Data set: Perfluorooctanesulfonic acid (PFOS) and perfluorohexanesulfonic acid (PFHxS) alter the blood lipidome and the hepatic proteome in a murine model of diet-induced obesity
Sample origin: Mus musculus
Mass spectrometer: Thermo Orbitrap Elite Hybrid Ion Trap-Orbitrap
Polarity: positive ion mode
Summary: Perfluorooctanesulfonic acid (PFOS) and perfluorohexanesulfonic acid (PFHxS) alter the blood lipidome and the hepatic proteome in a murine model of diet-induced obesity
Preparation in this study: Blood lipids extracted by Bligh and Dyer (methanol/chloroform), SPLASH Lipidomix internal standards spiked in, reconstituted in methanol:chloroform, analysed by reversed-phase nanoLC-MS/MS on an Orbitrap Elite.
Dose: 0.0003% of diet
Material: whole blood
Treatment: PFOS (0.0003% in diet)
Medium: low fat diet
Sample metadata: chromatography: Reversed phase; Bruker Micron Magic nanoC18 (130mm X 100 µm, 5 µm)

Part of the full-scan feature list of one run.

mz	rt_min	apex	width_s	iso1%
688.198	29.65	9.9e2	19	-
450.873	29.68	7.9e2	37	-
566.071	29.70	8.1e2	24	-
690.159	29.73	8.9e2	36	-
519.277	29.75	1.2e3	13	-
507.314	29.75	9.2e2	38	-
815.214	29.75	8.9e2	177	-
356.103	29.90	1.9e3	19	31
452.870	29.90	1.8e3	24	-
431.092	29.90	1.5e3	30	-
405.166	29.90	1.1e3	15	-
441.072	29.93	1.1e3	37	-
559.131	29.98	2.2e3	12	-
356.073	30.00	2.4e3	79	-
664.162	30.00	1.2e3	21	33
563.304	30.09	9.8e2	10	-
517.228	30.09	7.7e2	15	-
434.882	30.12	2.6e3	24	-
558.348	30.12	1.1e3	9	-
414.061	30.12	9.2e2	42	-
655.122	30.17	9.3e2	75	-
650.182	30.17	8.0e2	16	-
361.139	30.32	1.6e3	16	-
399.178	30.38	1.3e3	13	-
691.156	30.38	7.7e2	73	-
602.374	30.43	8.9e2	10	-
483.076	30.46	7.5e2	32	-
383.081	30.46	7.5e2	63	-
559.131	30.48	2.7e3	10	-
684.203	30.52	1.8e4	78	51
667.176	30.52	8.4e3	116	51
758.222	30.52	4.7e3	52	-
651.145	30.52	4.1e3	66	52
579.122	30.52	3.2e3	253	37
741.195	30.52	2.9e3	16	60
356.073	30.52	2.8e3	10	-
689.158	30.52	2.4e3	31	-
596.154	30.52	2.3e3	208	-
369.142	30.52	2.0e3	24	23
607.210	30.52	1.3e3	168	-
832.240	30.52	1.2e3	70	-
688.199	30.52	9.9e2	31	-
680.928	30.52	7.6e2	35	-
594.157	30.56	7.8e3	1766	-
646.401	30.62	8.6e2	14	-
582.103	30.62	8.1e2	127	-
556.173	30.67	1.1e3	10	-
447.293	30.71	5.6e3	26	21
432.090	30.71	1.6e3	99	44
442.337	30.71	1.4e3	27	-
449.120	30.71	1.1e3	46	-
462.267	30.73	8.8e3	34	30
498.288	30.73	7.9e3	28	31
516.299	30.73	6.9e3	32	31
429.163	30.73	1.7e3	10	24
502.260	30.73	1.4e3	32	-
480.278	30.75	2.0e4	28	25
533.325	30.75	4.1e3	21	33
520.270	30.75	3.7e3	18	27
425.311	30.75	1.4e3	27	-
516.198	30.75	8.9e2	7	-
442.301	30.75	7.9e2	46	-
560.263	30.78	6.6e3	28	31
554.246	30.78	6.5e3	24	27
413.097	30.78	1.8e3	36	-
570.218	30.78	1.1e3	23	-
430.888	30.85	1.2e4	8	8
428.891	30.85	6.3e3	8	-
434.882	30.85	4.6e3	8	-
452.870	30.85	4.4e3	8	-
454.867	30.85	4.2e3	8	-
389.251	30.85	2.1e3	8	-
450.873	30.85	2.0e3	9	-
436.880	30.85	8.7e2	9	-
690.427	30.89	1.1e3	11	-
545.082	30.89	7.8e2	8	-
373.220	30.91	2.4e3	27	-
751.439	30.91	1.2e3	12	-
934.946	30.94	9.8e2	6	80
597.132	30.96	7.9e2	182	-
761.220	30.96	7.8e2	21	-
455.142	31.01	7.8e2	14	-
356.073	31.04	2.8e3	35	-
433.160	31.04	1.3e3	14	-
441.072	31.09	9.5e3	18	29
536.265	31.09	8.2e3	46	28
481.064	31.09	6.1e3	19	29
514.283	31.09	4.9e3	45	30
459.082	31.09	3.9e3	18	27
434.882	31.09	3.1e3	11	-
478.262	31.09	2.7e3	41	-
460.252	31.09	1.8e3	16	-
432.091	31.09	1.1e3	11	-
496.273	31.15	3.7e3	48	32
558.247	31.15	2.2e3	48	-
552.230	31.15	1.9e3	43	-
476.109	31.15	1.5e3	23	-
554.176	31.19	2.6e3	10	-
429.163	31.19	2.3e3	15	21
702.440	31.19	9.2e2	42	-
628.194	31.19	9.0e2	13	-
563.107	31.19	8.0e2	25	-
427.194	31.21	9.9e2	16	-
710.953	31.21	7.6e2	10	-
559.131	31.24	3.8e3	10	39
467.225	31.26	7.5e2	25	-
531.310	31.30	1.4e3	52	-
443.141	31.43	1.2e3	124	-
646.259	31.43	1.0e3	14	-
445.277	31.43	9.4e2	24	-
557.163	31.45	1.2e3	11	-
455.057	31.45	7.7e2	18	-
395.062	31.48	7.4e2	174	-
449.097	31.50	7.6e2	36	-
414.061	31.53	1.1e4	18	24
454.053	31.53	2.6e3	20	-
432.072	31.53	1.4e3	23	-
670.151	31.53	8.3e2	84	-
559.250	31.53	8.0e2	45	-
559.131	31.55	5.5e3	7	-
507.101	31.55	1.7e3	200	-
375.155	31.55	9.4e2	18	-
709.235	31.55	8.4e2	182	-
713.430	31.55	8.2e2	28	-
369.142	31.59	1.8e3	17	29
601.087	31.59	1.2e3	136	-
647.235	31.59	8.5e2	32	-
436.879	31.66	7.6e2	8	-
527.069	31.69	7.8e2	164	-
387.098	31.71	1.5e3	25	-
721.944	31.74	8.0e2	15	-
601.189	31.76	5.0e3	16	36
447.100	31.76	2.1e3	386	-
559.131	31.79	1.1e4	10	42
554.176	31.79	6.7e3	13	-
628.195	31.79	2.6e3	13	47
633.150	31.79	1.6e3	13	-
471.306	31.79	1.4e3	18	-
595.137	31.79	1.3e3	16	-
635.129	31.79	1.3e3	16	-
522.115	31.79	8.2e2	32	-
471.184	31.82	1.3e3	16	-
552.272	31.82	8.7e2	16	-
369.122	31.86	9.0e2	66	-
464.130	31.92	1.2e3	29	-
493.030	31.92	1.1e3	32	-
702.440	31.92	9.2e2	33	-
557.094	31.92	8.5e2	157	-
578.126	31.96	4.3e3	384	-
670.174	31.98	1.2e3	54	-
565.356	32.01	9.1e2	43	-
617.179	32.04	1.5e3	11	-
597.152	32.10	7.9e2	151	-
654.125	32.14	1.2e3	227	-
664.198	32.19	7.7e3	15	48
482.192	32.21	8.3e2	28	-
628.248	32.29	9.2e2	66	-
358.070	32.29	8.7e2	46	-
413.058	32.35	1.0e3	17	-
456.864	32.39	9.8e2	28	-
452.870	32.42	2.1e3	11	-
431.092	32.42	2.0e3	147	-
495.196	32.47	1.0e3	16	-
646.259	32.47	9.0e2	59	-
617.137	32.50	1.2e3	119	40
675.265	32.50	7.8e2	69	-
635.374	32.52	8.2e2	27	62
399.162	32.55	4.1e3	16	19
724.420	32.55	8.4e2	20	-
763.408	32.55	8.3e2	34	-
643.887	32.55	7.8e2	26	82
626.233	32.55	7.5e2	42	-
430.888	32.57	1.4e4	11	-
432.885	32.57	1.2e4	11	9
428.891	32.57	6.3e3	11	-
454.867	32.57	2.4e3	17	-
702.940	32.59	1.5e3	140	-
432.090	32.59	1.4e3	16	-
674.432	32.59	1.1e3	26	-
758.454	32.59	1.1e3	25	-
617.179	32.63	1.4e3	14	-
719.465	32.63	1.0e3	35	-
411.199	32.63	9.7e2	26	-
499.251	32.63	7.8e2	19	-
564.090	32.63	7.4e2	24	-
479.124	32.71	9.4e2	14	-
657.387	32.71	9.2e2	35	66
679.902	32.71	8.8e2	35	-
576.195	32.71	8.8e2	20	-
566.309	32.71	8.8e2	31	-
707.909	32.71	7.9e2	20	-
661.250	32.76	2.3e3	93	49
675.229	32.76	1.3e3	58	-
687.913	32.76	1.2e3	24	80
693.240	32.76	1.2e3	136	-
802.480	32.76	8.4e2	25	-
846.506	32.76	8.3e2	20	-
761.219	32.76	7.7e2	13	-
677.245	32.78	1.6e3	210	-
683.420	32.78	1.2e3	26	-
